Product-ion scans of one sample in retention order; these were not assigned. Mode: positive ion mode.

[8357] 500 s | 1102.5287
strong (>30%): 232.1129 350.1310 985.3902 986.1315 993.5679 994.7332 998.5529 999.6989 1003.0786 1004.0446 1008.3818 1011.6464 1012.0756 1012.7820 1016.4077 1018.5279 1026.5129 1029.7256

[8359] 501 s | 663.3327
strong (>30%): 102.0914 147.1178 186.0727 188.0504 191.0803 198.0740 202.0732 204.0979 212.1069 230.1133 241.0785 245.1495 315.1758 357.0966 364.1979 382.2061 386.1421 389.2549

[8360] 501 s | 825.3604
strong (>30%): 232.1172 253.1500 391.1675 431.2672 594.2420 663.1754 663.3564 668.8474
medium (5-30%): 70.0724 222.0925 235.7884 239.0992 243.9365 268.1562 349.0485 351.0045 407.1615 637.2834

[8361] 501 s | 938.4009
strong (>30%): 154.0495 188.0948 204.0838 211.1073 325.1021 385.1238 386.1366 387.1396 431.2556 496.1924 512.2057 579.1973 663.2985 668.3677 693.1597 711.2458 825.4009 895.4865

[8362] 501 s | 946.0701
strong (>30%): 204.0858 325.1072 432.2542 475.2238 705.3069 763.3801 781.8162 794.8206 799.8560 820.1608 821.9929 825.0174 873.3627 905.4932 934.4246 938.1870 938.4883 942.8026

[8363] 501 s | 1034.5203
strong (>30%): 152.0694 232.1236 407.1530 610.2188 801.7250 846.3606 896.1973 907.9094 908.1677 910.7274 911.4951 912.4839 922.5294 924.1349 927.0764 927.3245 953.4383 1003.7240

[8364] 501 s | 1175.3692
strong (>30%): 117.1029 170.0699 205.0948 229.1253 725.8159 919.2969 937.1027 939.9483 945.8210 974.3974 1013.0236 1031.8732 1034.2084 1034.4795 1034.8049 1035.4379 1036.9895 1153.9700

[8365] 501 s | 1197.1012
strong (>30%): 175.1208 945.7173 993.4261 999.3035 1034.9089 1062.7972 1065.3046 1066.5847 1067.2456 1073.0516 1077.2632 1137.2373 1155.6414 1169.8538 1170.4066 1175.2961 1175.7057 1179.3464

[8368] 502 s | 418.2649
strong (>30%): 114.0948 128.0739 210.1467 337.2075 355.2295
medium (5-30%): 100.0724 101.1027 110.0677 111.0488 112.0759 115.0982 172.1027 224.1243 228.1690 246.1890 338.2198 356.2180 373.2480

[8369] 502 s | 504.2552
strong (>30%): 71.0675 85.0352 90.0561 108.0791 128.9564 175.1227 210.1487 261.1812 304.0810 310.1688 327.9638 337.2230 355.2215 356.2207 418.1888 459.2678 486.2291 504.2507

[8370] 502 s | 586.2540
strong (>30%): 70.0665 100.0809 136.0751 146.0884 147.1144 157.0799 158.0854 167.0813 171.1528 175.1227 177.1125 354.1893 431.2467 487.3266 504.2034 568.2411 568.3684 584.5427

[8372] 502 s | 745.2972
strong (>30%): 431.2379 475.2451 620.2745 620.4110 745.3058
medium (5-30%): 204.0817 312.1841 493.2480 511.5410 540.3301 554.1960 561.1350 564.9864 570.2292 571.2801 614.2206 690.3542 691.3589

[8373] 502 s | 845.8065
strong (>30%): 325.1122
medium (5-30%): 187.1073 204.0817 314.1064 431.2584 453.7163 487.1560 564.6891 631.3091 633.6487 661.9671 666.2548 690.7125 745.1025 745.2559 785.8762 836.8047 837.3007

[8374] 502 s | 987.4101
strong (>30%): 204.0878 232.1128 391.1674 407.1613 594.2623 825.3481 845.7717 987.4069
medium (5-30%): 175.1189 425.1634 435.1894 553.2140 597.2121 632.2734 638.2628 652.1909 745.0833 745.2828

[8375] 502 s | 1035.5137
strong (>30%): 186.0765 204.0817 475.2389 594.2589 742.7491 756.3260 825.3603 845.4162 845.7513 846.0987 846.4257 848.6554 854.6880 950.1475 968.1869 987.4422 987.8088 1032.3605

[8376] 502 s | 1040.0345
strong (>30%): 175.1208 188.0889 204.0837 366.1312 788.7703 843.3541 845.6818 845.8657 846.1519 846.3563 862.7839 987.0934 1026.3685 1027.3278 1035.2883 1035.4467 1035.6094 1035.8130

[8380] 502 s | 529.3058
strong (>30%): 401.2200 529.3101
medium (5-30%): 114.0948 124.0413 127.1262 146.0629 153.0621 168.1346 199.1394 203.1353 209.1680 213.2176 226.1442 240.9410 241.1002 244.1954 250.0583 251.0815

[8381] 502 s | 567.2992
strong (>30%): 86.1011 102.0544 110.0957 113.0525 124.0914 140.1226 145.0965 152.0693 155.1188 159.1172 161.1337 169.1347 179.0534 189.0171 484.3346 529.1775 529.2874 549.3635

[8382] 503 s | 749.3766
strong (>30%): 184.0692 312.1940 431.2379 475.2328 493.2511 577.2676 690.8454 722.3519
medium (5-30%): 100.0795 313.1979 366.1339 369.1355 389.2298 405.2241 432.2394 476.2381 477.2507 484.2232

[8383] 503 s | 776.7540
strong (>30%): 70.0700 312.1916 329.2095 389.2243 405.2100 431.2496 432.2541 449.2583 475.2267 476.2381 484.2449 493.2355 494.2003 548.7444 639.6090 673.3066 690.3616 749.4164

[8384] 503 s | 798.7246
strong (>30%): 312.1791 431.2437 432.2424 475.2328 476.2259 494.2284 515.2249 639.6410 673.3285 690.3505 690.8602 708.0749 712.3479 713.3497 717.3111 723.3455 732.7908 776.7006

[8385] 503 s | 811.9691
strong (>30%): 431.2437 475.2328 660.8106
medium (5-30%): 100.0766 229.1145 265.0815 312.1916 390.2285 432.2365 463.5390 484.2449 493.2355 644.3195 668.8472 690.3431 690.8380 712.3442 712.8318

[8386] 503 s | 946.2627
strong (>30%): 316.1469 431.2671 475.2297 639.9822 701.3303 712.3404 727.3080 791.3812 805.3537 812.3677 846.3685 901.8009 906.4362 907.7905 916.8143 917.3037 919.9529 928.4543

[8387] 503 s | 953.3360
strong (>30%): 204.0858 431.2554 690.3469 702.0934 703.2742 712.3442 722.3708 732.8403 747.2752 747.8016 905.4380 914.8028 923.8143 927.9662 946.1622 949.4113 949.9656 950.4420

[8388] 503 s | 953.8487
strong (>30%): 204.0898 431.2350 475.2328 493.2386 747.2867 831.1678 846.4135 847.3990 923.8100 924.3098 924.8098 944.3390 949.4675 953.8546
medium (5-30%): 138.0576 496.2549 621.3004 639.3069

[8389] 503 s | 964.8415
strong (>30%): 211.1093 431.2437 475.2420 798.4058 824.6055 846.4176 871.5734 903.9502 904.9349 911.3463 924.3354 935.3180 946.8496 947.3902 947.8011 949.4545 949.6797 955.6001

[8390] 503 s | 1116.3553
strong (>30%): 138.0560 175.1189 350.1466 512.1864 690.3505 874.0270 926.3060 928.4457 938.6947 946.6161 949.1774 952.6658 953.1690 953.3686 953.7331 954.3842 960.7983 1056.2970

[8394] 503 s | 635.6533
strong (>30%): 110.0589 359.1791 389.2468 431.2529 432.2515 475.2241 493.2422 494.2133
medium (5-30%): 60.0823 113.0705 128.0788 129.1034 130.0712 142.0422 144.0743 153.1127 158.0661 170.0810

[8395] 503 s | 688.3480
strong (>30%): 312.1819 431.2441 432.2515 453.2469 475.2516 484.2391
medium (5-30%): 143.1195 304.1793 355.0629 410.2299 430.0631 432.0470 433.2016 447.2594 454.2167 476.2478 484.7371 493.2546

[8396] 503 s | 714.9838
strong (>30%): 431.2441
medium (5-30%): 100.0809 204.0839 253.1591 312.1894 313.1982 329.2021 389.2385 405.2415 413.2324 432.2515 462.2545 475.2302 484.2299 493.2515 660.8076 668.3354 688.6870

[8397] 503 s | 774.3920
strong (>30%): 389.2330 431.2471 475.2424 484.2422 493.2328 605.6456 690.3549 690.8571 717.3682
medium (5-30%): 187.0825 204.0799 312.1968 373.2076 432.2369 446.2406 453.7527 462.2333 476.2509

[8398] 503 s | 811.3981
strong (>30%): 100.0781 389.2302 405.2188 431.2558 432.2398 475.2332 476.2386 484.7309 493.2578 494.2351 638.8102 688.9783 690.3770 690.8534 703.8191 712.3336 721.3483 788.3567

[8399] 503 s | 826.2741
strong (>30%): 312.1943 329.1843 389.2579 431.2558 431.6966 432.2428 436.1900 475.2363 476.2478 484.2361 493.2297 595.2396 598.5527 598.9584 619.3130 639.6415 639.9935 702.8203

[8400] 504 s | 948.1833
strong (>30%): 312.1869 431.2296 432.2340 475.2394 476.2447 485.2292 548.2678 633.3062 646.5872 683.2913 690.8534 712.3448 712.8250 713.3278 718.5957 788.0292 846.4142 906.4455

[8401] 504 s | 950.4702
strong (>30%): 431.2412 453.2409 475.2394 641.3024 669.3094 712.3260 717.1010 751.3765 751.5344 805.3943 811.1513 820.4149 825.8618 826.3625 830.8972 905.4431 938.7042 948.2174

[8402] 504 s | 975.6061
strong (>30%): 126.0544 175.1228 574.1964 690.3696 690.6540 712.3486 790.3702 831.4036 856.2177 905.4177 905.9760 929.6973 938.3985 942.3846 949.4597 950.1137 950.5989 952.1029

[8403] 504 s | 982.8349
strong (>30%): 188.0910 791.3503 846.3897 853.6127 870.4378 873.7661 901.2237 905.4642 932.6476 949.6979 950.1137 950.2523 950.3823 951.4700 975.3765 975.5608 975.7276 982.8252

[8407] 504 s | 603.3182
strong (>30%): 70.0677 86.1012 186.1552 214.1441 234.1858 432.2427 467.2955
medium (5-30%): 71.0498 100.0739 113.0779 114.0934 115.0425 124.0758 127.0899 128.0787 143.0707 148.0842 154.0880

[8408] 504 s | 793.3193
strong (>30%): 312.1893 431.2528 432.2485 475.2362 476.2415 682.8100 712.8323
medium (5-30%): 304.1891 313.1957 389.2190 433.2073 453.2528 484.2390 493.2327 494.2694 577.2612 603.3616 660.8400

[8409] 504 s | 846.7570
strong (>30%): 204.0899 312.1868 326.1140 389.2218 431.2499 432.2427 475.2454 476.2293 481.5771 484.2483 484.7339 485.2291 488.1494 493.2670 660.8328 690.3732 712.3409 777.0732

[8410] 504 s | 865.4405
strong (>30%): 312.1992 372.1956 431.2557 432.2631 475.2393 476.2354 493.2358 619.9495 639.6521 639.9933 690.3400 690.8459 691.2670 703.8413 712.3559 712.8398 846.3895 847.4078

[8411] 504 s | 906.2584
strong (>30%): 407.1730 429.0727 431.2499 475.2362 477.2234 594.2491 639.3181 690.3806 690.8459 712.3484 712.8586 722.9341 723.8412 732.2626 735.3270 763.5746 782.9918 846.4263

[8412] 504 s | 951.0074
strong (>30%): 364.1685 453.2528 475.2423 484.2514 577.2579 690.3362 690.8495 712.3334 712.8548 721.3368 730.9779 776.7050 791.3699 792.0263 797.6957 905.4513 906.4707 949.4595

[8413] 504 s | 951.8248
strong (>30%): 475.2362 690.8495 721.3444 846.4222 847.3997 935.1553 949.4379 949.7800
medium (5-30%): 690.3474 691.3446 712.3409 712.8473 717.1008 723.3499 763.3610 772.1648 775.6989 787.3468

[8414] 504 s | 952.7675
strong (>30%): 175.1209 186.0728 431.2499 432.2427 475.2423 476.2262 477.2173 493.2421 639.3216 690.8385 700.3449 702.0753 811.5474 814.3401 831.6425 836.1550 949.4509 950.4860

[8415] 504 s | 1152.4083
strong (>30%): 325.1048 487.1316 649.1946 748.1556 811.2632 836.3948 935.4433 944.1971 948.2605 949.4509 949.7930 949.9705 952.1764 952.4279 952.7142 952.8400 1057.7506 1152.3956

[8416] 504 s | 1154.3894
strong (>30%): 158.0891 487.1781 951.8252 970.1868 973.3146 975.2490 988.4456 1002.7140 1005.8848 1006.8165 1009.1409 1011.5977 1013.2029 1014.6974 1022.4383 1152.4053 1152.5865 1152.7631

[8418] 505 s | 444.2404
strong (>30%): 70.0642 84.0726 100.1217 112.0849 126.0922 133.0855 165.0947 185.1175 196.1387 198.1433 199.0920 214.1421 228.1564 323.2047 337.2103 350.2100 371.2663 426.2596

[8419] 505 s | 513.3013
strong (>30%): 98.0974 125.0796 127.0946 128.0724 129.1146 133.0806 139.0601 168.0728 169.0672 184.0750 204.0839 210.1488 219.0871 225.1522 274.0844 276.1098 283.1310 354.2134

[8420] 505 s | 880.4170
strong (>30%): 175.1228 204.0899 363.1770 431.2382 433.2483 475.2484 476.2354 483.1975 493.2608 513.2623 577.2579 690.3362 712.3372 797.3624 822.3277 846.3487 847.4119 852.4018

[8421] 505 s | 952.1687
strong (>30%): 312.1942 313.1907 431.2470 475.2393 493.2358 701.6099 713.3577 847.4078 880.1703 880.4289 880.7499 905.4598 906.4495 949.4249 950.4340
medium (5-30%): 484.2267 494.2444 573.8259

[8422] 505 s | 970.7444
strong (>30%): 204.0859 475.2423 753.2958 788.8814 798.3587 807.8926 819.3444 830.4434 832.9803 840.6308 846.3895 884.8501 943.3553 949.4725 952.0290 952.1331 952.3585 967.6891

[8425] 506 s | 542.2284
strong (>30%): 70.0665 72.0841 83.0501 84.0894 98.0640 101.0604 114.0964 129.1034 133.0920 171.1033 175.1210 187.1113 316.0822 330.1156 371.2204 392.1773 481.3306 497.2764

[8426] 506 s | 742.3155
strong (>30%): 68.0510 85.0275 113.0720 169.0983 170.0865 187.1094 188.1064 312.1844 333.1609 363.1235 374.1992 389.2440 400.6576 427.1364 428.1593 475.2455 614.2317 737.2910

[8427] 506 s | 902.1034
strong (>30%): 177.0622 186.0786 188.0930 229.1233 325.0947 366.1262 407.1617 431.2412 432.2457 453.2230 475.2302 493.2234 512.2028 551.6621 594.2184 742.0415 742.3631 742.6388

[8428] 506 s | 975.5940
strong (>30%): 175.1172 204.0880 407.1447 431.2471 614.2143 659.2228 691.3337 715.2507 742.0415 742.3095 757.3589 847.3876 865.3210 865.8088 901.8271 901.9495 902.3336 949.4208

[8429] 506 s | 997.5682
strong (>30%): 881.2382 902.0677 949.7932 975.5564 997.5768
medium (5-30%): 204.1040 346.1562 366.1316 384.1429 677.3023 716.2734 742.2750 814.5688 854.6395 875.9607 901.8313 902.3293 902.5362

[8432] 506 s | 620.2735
strong (>30%): 620.2681
medium (5-30%): 89.0601 133.0887 177.1164 603.3894
weak (<5%): 57.0732 70.0712 72.0817 219.0747 259.2139 277.2131 308.1923 321.2448 431.2354 439.2654 491.2780 560.0542 584.2443

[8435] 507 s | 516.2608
strong (>30%): 471.3077
medium (5-30%): 70.0700 84.0829 130.1048 175.1265 210.1488 222.1156 228.1245 240.1173 241.1658 244.2066 337.2180 354.2345 355.2191 371.2581 453.3065 454.2824 498.2920

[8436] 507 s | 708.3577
strong (>30%): 70.0677 86.0986 168.0655 169.0982 177.0752 265.0839 289.1210 295.0941 303.1581 312.1917 329.1638 431.2469 447.2265 461.7347 475.2269 516.2496 543.2316 690.8531

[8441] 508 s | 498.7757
strong (>30%): 453.3365 454.3454
medium (5-30%): 70.0665 114.0918 209.1640 210.1468 224.1328 226.1993 241.1549 336.2252 337.2154 428.2551 435.3274 436.3307 481.3088 482.2866 498.7690

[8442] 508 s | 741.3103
strong (>30%): 83.0514 110.0722 170.0846 187.1036 188.0948 204.0838 303.1678 323.1693 355.1873 363.1448 364.1309 375.1565 435.3333 453.3395 550.2238 551.2197 621.0591 737.3059

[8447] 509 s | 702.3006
strong (>30%): 702.2950
medium (5-30%): 84.0533 175.1209 256.1955 289.1378 360.1784 383.2097 413.2323 431.2382 561.2253 657.3333 684.2833 690.3067 700.3115
weak (<5%): 486.9858 500.8048 501.5976 503.2954

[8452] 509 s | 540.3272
strong (>30%): 70.0712 133.0855 204.0879 221.0864 281.1506 282.1506 283.0506 327.2036 453.3186 454.3424 498.7816 499.2838
medium (5-30%): 73.0489 148.0722 177.1051 186.0728 210.1509 213.1213

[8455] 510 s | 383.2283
strong (>30%): 112.1146
medium (5-30%): 84.0855 87.0478 114.0543 127.0977 145.0626 147.1127 154.0897 155.0908 167.0759 168.0691 169.1347 170.1633 182.0956 187.1458 210.1508 227.1725 338.2457

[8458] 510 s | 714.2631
strong (>30%): 211.0665 289.1257 312.1966 431.2497 475.2176 476.5235 527.2141 534.2098 536.8732 543.2184 572.2681 588.2487 641.3553 641.6544 641.8501 696.2784 696.5231 697.4766

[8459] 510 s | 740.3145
strong (>30%): 128.0723 170.0827 188.0909 363.1447 550.2137 737.3210
medium (5-30%): 83.0654 96.0469 111.0459 187.1131 189.0847 365.1317 431.2585 509.2649 543.2151 551.2361 641.6472 675.2736

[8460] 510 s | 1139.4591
strong (>30%): 188.0832 204.0918 366.1394 550.2072 570.1925 572.2379 628.1884 641.6472 641.8145 674.9304 675.2700 675.6133 686.2548 690.7643 730.2293 737.2752 740.4036 746.3154

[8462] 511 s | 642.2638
strong (>30%): 126.0606 170.0845 200.0527 217.0845 597.4218
medium (5-30%): 70.0688 147.0803 155.0803 156.0671 168.0709 188.0948 204.0878 235.0919 330.1205 331.1323 350.1362 543.2217 580.3917

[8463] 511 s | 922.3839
strong (>30%): 204.0918 259.1663 431.2556 475.2360 476.2076 577.2306 597.4286 628.1814 642.0566 642.3380 642.4412 642.6122 642.7155 643.2750 690.3027 690.8456 697.2540 747.9055

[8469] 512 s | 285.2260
strong (>30%): 59.0628 170.1543
medium (5-30%): 42.0361 84.0842 85.0677 88.1157 112.1147 129.1401 157.0976 195.1500 198.1513
weak (<5%): 71.0913 223.1535

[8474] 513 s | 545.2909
strong (>30%): 369.2437
medium (5-30%): 84.0829 241.1484 482.3329

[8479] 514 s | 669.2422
strong (>30%): 546.2393 669.2511
medium (5-30%): 170.0809 187.0978 202.0633 384.1758 507.2660 513.1476 518.2952 518.9288 522.1478 526.9142 528.2375 534.7851 540.1246 626.1932 651.2621 660.2585

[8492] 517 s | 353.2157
strong (>30%): 112.1117
medium (5-30%): 84.0855 114.0904 127.0978 157.1365 291.2133 353.2119
weak (<5%): 214.1956

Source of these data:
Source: Haliotis discus hannai
Acquired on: ABI Sciex 5600 TripleTOF
Acclimation: 30 °C for 62 days
Treatment: 31 °C acute heat for 3 hours
Method: positive ion mode, HILIC
Material: hepatopancreas
Sample: chromatography: HILIC; Acquity UPLC BEH Amide (100 x 2.1mm, 1.7µm); heat exposure: group H exposure to 31°C for 3hours
Study: Metabolomics Adaptation of Juvenile Pacific Abalone Haliotis discus hannai to Heat Stress
